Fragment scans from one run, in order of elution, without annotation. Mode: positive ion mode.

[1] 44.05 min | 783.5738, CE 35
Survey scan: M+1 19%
	747.695|0.437
	737.262|0.232
	651.399|0.298
	642.523|0.374
	599.545|0.240
	554.399|0.214
	553.422|0.296
	521.136|0.350
	503.471|1.000
	502.322|0.280

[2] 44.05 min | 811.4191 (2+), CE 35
	1165.533|0.210
	793.752|0.115
	788.559|0.180
	737.944|0.071
	737.044|1.000
	736.430|0.227
	723.303|0.125
	681.082|0.125
	680.284|0.477
	666.168|0.103

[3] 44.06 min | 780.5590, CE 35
	697.426|0.188
	619.066|0.201
	597.535|0.156
	567.476|0.162
	520.248|0.517
	518.311|0.454
	502.427|0.752
	500.432|1.000
	457.028|0.197
	454.311|0.459

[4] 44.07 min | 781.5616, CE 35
	598.348|0.175
	583.340|0.323
	558.773|0.271
	553.608|0.552
	521.438|0.170
	503.330|0.436
	502.359|1.000
	501.475|0.758
	500.272|0.466
	467.541|0.250

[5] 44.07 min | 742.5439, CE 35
	601.446|1.000

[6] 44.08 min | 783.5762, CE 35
	765.649|0.168
	724.346|0.181
	642.428|0.235
	612.886|0.169
	600.402|0.199
	598.274|0.225
	558.746|0.171
	521.486|1.000
	503.459|0.189
	502.517|0.499

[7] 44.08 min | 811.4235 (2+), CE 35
	1165.550|0.196
	1164.619|0.122
	793.625|0.117
	788.396|0.130
	737.406|0.273
	736.768|1.000
	722.978|0.146
	681.019|0.193
	680.220|0.519
	666.193|0.149

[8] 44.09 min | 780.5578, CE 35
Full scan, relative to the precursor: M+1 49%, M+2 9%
	763.397|0.141
	733.774|0.093
	697.548|0.170
	520.261|0.366
	518.351|0.293
	502.433|1.000
	500.175|0.961
	441.109|0.090
	438.204|0.192
	312.338|0.190

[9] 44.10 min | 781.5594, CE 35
	759.729|0.382
	722.342|0.432
	698.281|0.882
	619.375|0.861
	521.433|0.783
	520.283|0.731
	518.910|0.462
	503.423|0.408
	502.709|1.000
	500.651|0.680

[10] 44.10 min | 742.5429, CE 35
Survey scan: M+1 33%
	601.390|1.000

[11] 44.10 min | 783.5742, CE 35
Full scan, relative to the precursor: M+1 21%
	728.574|0.267
	642.408|0.807
	641.370|0.161
	617.739|0.261
	600.431|0.145
	553.721|0.245
	520.360|0.691
	505.431|0.133
	503.346|1.000
	502.360|0.411

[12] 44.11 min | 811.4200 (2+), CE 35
	1165.488|0.143
	1164.494|0.094
	794.000|0.081
	788.516|0.262
	737.473|0.319
	736.752|1.000
	722.838|0.136
	680.976|0.154
	680.263|0.488
	666.214|0.122

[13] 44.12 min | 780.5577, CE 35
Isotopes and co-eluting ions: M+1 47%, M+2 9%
	737.116|0.268
	722.521|0.220
	656.532|0.543
	549.232|0.667
	518.236|0.558
	502.505|0.309
	500.337|1.000
	457.340|0.113
	445.216|0.095
	397.237|0.184

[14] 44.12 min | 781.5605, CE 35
	640.641|0.474
	618.797|0.483
	570.402|0.389
	521.110|0.195
	520.324|0.463
	512.313|0.240
	503.463|0.309
	502.505|1.000
	500.549|0.405
	455.392|0.213

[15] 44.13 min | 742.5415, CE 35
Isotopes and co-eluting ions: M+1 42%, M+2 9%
	601.424|1.000

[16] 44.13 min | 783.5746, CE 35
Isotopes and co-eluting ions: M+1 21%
	769.114|0.142
	765.386|0.164
	642.759|0.265
	597.565|0.154
	554.214|0.340
	521.465|0.173
	520.440|0.245
	503.316|0.511
	502.276|1.000
	499.358|0.163

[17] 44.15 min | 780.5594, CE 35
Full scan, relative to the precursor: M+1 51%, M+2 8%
	763.160|0.327
	618.363|0.385
	597.463|0.262
	553.367|0.600
	520.414|0.792
	518.294|1.000
	503.118|0.288
	502.293|0.921
	500.221|0.458
	443.274|0.228

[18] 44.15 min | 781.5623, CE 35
	762.988|0.864
	642.536|0.819
	548.464|0.628
	521.575|0.679
	520.332|0.868
	518.186|0.839
	503.383|0.604
	502.503|1.000
	501.308|0.814
	285.942|0.441

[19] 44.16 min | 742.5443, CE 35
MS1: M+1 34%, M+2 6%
	601.469|1.000

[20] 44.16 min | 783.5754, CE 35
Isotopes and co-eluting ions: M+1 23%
	751.580|0.254
	745.314|0.157
	634.152|0.157
	600.241|0.146
	576.454|0.173
	521.488|0.333
	520.342|0.495
	503.511|0.555
	502.537|1.000
	365.735|0.131

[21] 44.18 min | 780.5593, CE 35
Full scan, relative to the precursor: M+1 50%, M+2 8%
	698.595|0.093
	601.956|0.225
	549.037|0.355
	520.343|0.806
	518.234|0.367
	502.302|0.783
	500.459|1.000
	487.030|0.106
	443.266|0.109
	399.245|0.225

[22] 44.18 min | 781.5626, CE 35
	763.178|0.276
	761.479|0.391
	759.566|0.272
	582.446|0.516
	521.448|0.341
	518.275|0.720
	503.395|0.292
	502.383|1.000
	500.114|0.375
	497.990|0.485

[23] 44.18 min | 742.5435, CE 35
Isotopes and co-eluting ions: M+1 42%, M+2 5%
	601.402|1.000

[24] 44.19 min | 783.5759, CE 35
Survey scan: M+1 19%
	637.205|0.189
	600.554|0.254
	598.395|0.170
	557.076|0.131
	521.296|0.157
	520.379|0.558
	518.677|0.119
	503.337|0.333
	502.322|1.000
	499.463|0.229

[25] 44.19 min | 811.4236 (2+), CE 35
	1222.607|0.085
	1165.552|0.187
	1164.525|0.087
	793.656|0.106
	788.513|0.213
	737.100|1.000
	736.447|0.217
	723.083|0.117
	680.393|0.623
	666.256|0.127

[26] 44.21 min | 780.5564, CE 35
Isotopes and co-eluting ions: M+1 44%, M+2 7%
	763.238|0.416
	724.723|0.204
	720.757|0.492
	617.777|0.235
	597.565|0.422
	568.355|0.508
	518.316|0.187
	503.278|0.391
	502.453|1.000
	500.333|0.577

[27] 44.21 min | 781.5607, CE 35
	762.910|0.223
	759.703|0.295
	730.445|0.593
	601.548|0.326
	519.345|0.603
	503.413|1.000
	502.233|0.664
	501.398|0.595
	500.241|0.411
	319.338|0.212

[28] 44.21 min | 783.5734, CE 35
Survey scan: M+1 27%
	775.597|0.106
	761.622|0.145
	741.195|0.099
	648.220|0.092
	642.533|0.089
	598.864|0.115
	520.499|0.235
	503.292|1.000
	502.318|0.738
	446.539|0.074

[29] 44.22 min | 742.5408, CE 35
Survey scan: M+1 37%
	601.509|1.000

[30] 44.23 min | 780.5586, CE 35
	737.423|0.161
	697.622|0.105
	601.622|0.313
	597.153|0.105
	520.377|1.000
	518.316|0.459
	502.332|0.289
	500.271|0.385
	393.734|0.118
	293.279|0.112

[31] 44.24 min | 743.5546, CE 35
	602.423|1.000
	601.622|0.199

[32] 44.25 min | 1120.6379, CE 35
	1093.739|0.839
	1077.692|0.418
	1010.598|0.949
	1007.746|1.000
	1002.911|0.395
	994.515|0.398
	990.133|0.213
	889.779|0.321
	836.181|0.441
	497.499|0.251

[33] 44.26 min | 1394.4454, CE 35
	1017.139|0.163
	724.382|1.000

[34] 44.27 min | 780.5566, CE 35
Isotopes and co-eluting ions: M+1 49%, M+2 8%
	762.238|0.189
	685.646|0.133
	597.257|0.581
	520.980|0.388
	518.397|0.133
	517.659|0.133
	502.506|1.000
	500.528|0.407
	432.680|0.138
	309.065|0.127

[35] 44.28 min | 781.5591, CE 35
	737.196|0.373
	619.350|0.316
	618.676|0.435
	582.230|0.260
	571.296|0.166
	519.386|0.667
	503.334|0.344
	502.426|0.974
	500.363|1.000
	498.435|0.204

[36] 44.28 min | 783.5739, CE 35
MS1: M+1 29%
	739.021|0.149
	737.237|0.146
	681.379|0.324
	642.176|0.363
	621.355|0.320
	615.477|0.216
	520.241|1.000
	503.401|0.282
	502.541|0.688
	501.515|0.190

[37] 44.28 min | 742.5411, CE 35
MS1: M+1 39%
	601.450|1.000

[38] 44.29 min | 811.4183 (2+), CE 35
	1166.533|0.059
	1165.504|0.165
	1164.527|0.067
	1066.559|0.064
	788.529|0.172
	736.939|1.000
	722.868|0.094
	680.979|0.133
	680.252|0.377
	666.473|0.128

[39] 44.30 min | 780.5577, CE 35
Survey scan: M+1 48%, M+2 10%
	597.531|0.356
	582.040|0.336
	548.744|0.245
	520.275|0.514
	518.319|0.214
	517.716|0.178
	503.584|0.116
	502.402|1.000
	500.447|0.260
	455.291|0.212

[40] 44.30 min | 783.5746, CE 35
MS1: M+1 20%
	766.447|0.099
	647.256|0.153
	644.723|0.121
	600.575|0.185
	558.615|0.118
	521.539|0.397
	505.488|0.119
	503.425|0.249
	502.406|1.000
	500.507|0.115

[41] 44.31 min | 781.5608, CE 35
	619.804|0.479
	618.549|0.517
	601.639|0.754
	520.327|0.590
	519.546|0.300
	503.414|0.792
	502.475|0.930
	501.479|1.000
	500.252|0.606
	444.410|0.329

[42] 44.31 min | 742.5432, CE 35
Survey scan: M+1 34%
	601.444|1.000

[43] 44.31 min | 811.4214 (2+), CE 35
	1165.539|0.216
	1164.545|0.125
	793.726|0.128
	788.306|0.215
	737.423|0.498
	736.747|1.000
	722.789|0.156
	680.564|0.629
	679.893|0.180
	666.181|0.144

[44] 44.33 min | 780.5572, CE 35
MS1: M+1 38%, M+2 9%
	752.909|0.167
	743.714|0.165
	739.515|0.282
	737.637|0.197
	697.583|0.553
	550.283|0.114
	520.487|0.547
	518.283|0.234
	502.512|0.652
	500.259|1.000

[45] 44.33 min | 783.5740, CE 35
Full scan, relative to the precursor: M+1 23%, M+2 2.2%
	742.113|0.117
	689.031|0.099
	642.210|0.105
	554.486|0.168
	521.382|0.156
	520.428|0.435
	503.416|0.749
	502.513|1.000
	447.396|0.112
	433.153|0.135

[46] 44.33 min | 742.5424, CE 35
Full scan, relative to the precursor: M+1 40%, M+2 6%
	601.433|1.000

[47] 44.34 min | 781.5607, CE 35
	759.745|0.278
	737.200|0.187
	681.142|0.194
	597.476|0.269
	520.718|0.951
	501.315|0.602
	500.381|1.000
	464.452|0.263
	455.388|0.233
	368.315|0.180

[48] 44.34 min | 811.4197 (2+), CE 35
	1165.583|0.153
	1164.571|0.060
	1066.516|0.049
	794.151|0.070
	788.663|0.181
	736.962|1.000
	723.063|0.117
	680.560|0.406
	679.942|0.121
	666.197|0.088

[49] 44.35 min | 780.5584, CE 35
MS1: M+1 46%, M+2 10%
	762.363|0.372
	724.613|0.098
	698.409|0.098
	597.332|0.460
	520.274|0.407
	502.449|1.000
	500.427|0.666
	498.198|0.279
	467.132|0.173
	443.545|0.184

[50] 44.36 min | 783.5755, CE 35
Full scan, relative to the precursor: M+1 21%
	727.581|0.115
	723.533|0.187
	662.154|0.158
	600.467|0.179
	533.265|0.215
	521.372|0.196
	520.436|0.204
	503.560|0.675
	502.533|1.000
	501.832|0.177

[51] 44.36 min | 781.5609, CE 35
	763.276|0.189
	738.330|0.154
	737.539|0.382
	521.361|0.197
	520.451|0.265
	518.329|0.193
	502.386|1.000
	501.501|0.400
	500.275|0.864
	455.410|0.358

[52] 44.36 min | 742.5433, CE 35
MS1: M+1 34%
	601.442|1.000

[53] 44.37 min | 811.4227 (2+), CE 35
	1222.542|0.101
	1165.461|0.186
	793.594|0.140
	788.471|0.306
	737.481|0.350
	736.776|1.000
	722.823|0.135
	680.982|0.168
	680.254|0.661
	666.504|0.175

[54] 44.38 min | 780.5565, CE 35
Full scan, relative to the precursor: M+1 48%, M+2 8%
	758.647|0.320
	737.005|0.280
	601.700|0.149
	578.320|0.173
	549.153|0.454
	520.364|0.905
	518.058|0.507
	502.353|0.812
	500.396|1.000
	353.305|0.193

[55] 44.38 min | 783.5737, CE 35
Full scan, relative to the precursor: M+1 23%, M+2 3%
	737.591|0.139
	700.513|0.205
	642.779|0.438
	522.207|0.173
	521.335|0.131
	520.069|0.327
	515.354|0.115
	503.402|0.445
	502.419|1.000
	464.511|0.155

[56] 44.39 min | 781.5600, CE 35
	763.516|0.368
	738.284|0.410
	597.575|0.556
	520.456|0.331
	519.376|0.371
	518.316|0.312
	503.268|0.748
	502.353|0.788
	500.328|1.000
	455.307|0.328

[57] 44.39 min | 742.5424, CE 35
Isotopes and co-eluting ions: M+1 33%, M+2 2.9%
	601.396|1.000

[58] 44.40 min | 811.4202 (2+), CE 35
	1222.510|0.062
	1165.568|0.162
	1164.489|0.066
	1066.514|0.057
	788.486|0.168
	736.936|1.000
	722.776|0.115
	681.008|0.119
	680.264|0.402
	666.185|0.113

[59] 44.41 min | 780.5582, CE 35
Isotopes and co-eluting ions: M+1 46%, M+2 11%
	687.683|0.359
	682.549|0.154
	600.239|0.200
	597.417|0.307
	548.215|1.000
	520.405|0.141
	517.870|0.125
	502.427|0.738
	500.518|0.129
	491.118|0.213

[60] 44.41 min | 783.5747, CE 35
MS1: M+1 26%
	725.232|0.218
	559.410|0.272
	553.352|1.000
	521.354|0.180
	520.528|0.495
	519.283|0.274
	503.585|0.553
	502.763|0.217
	502.037|0.345
	498.239|0.222

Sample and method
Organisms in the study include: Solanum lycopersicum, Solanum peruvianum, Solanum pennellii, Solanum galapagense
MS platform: LTQ-FT (Thermo Fisher Scientific)
Sample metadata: organism: Solanum peruvianum; cultivar: LA0372; tissue: fruit
Project: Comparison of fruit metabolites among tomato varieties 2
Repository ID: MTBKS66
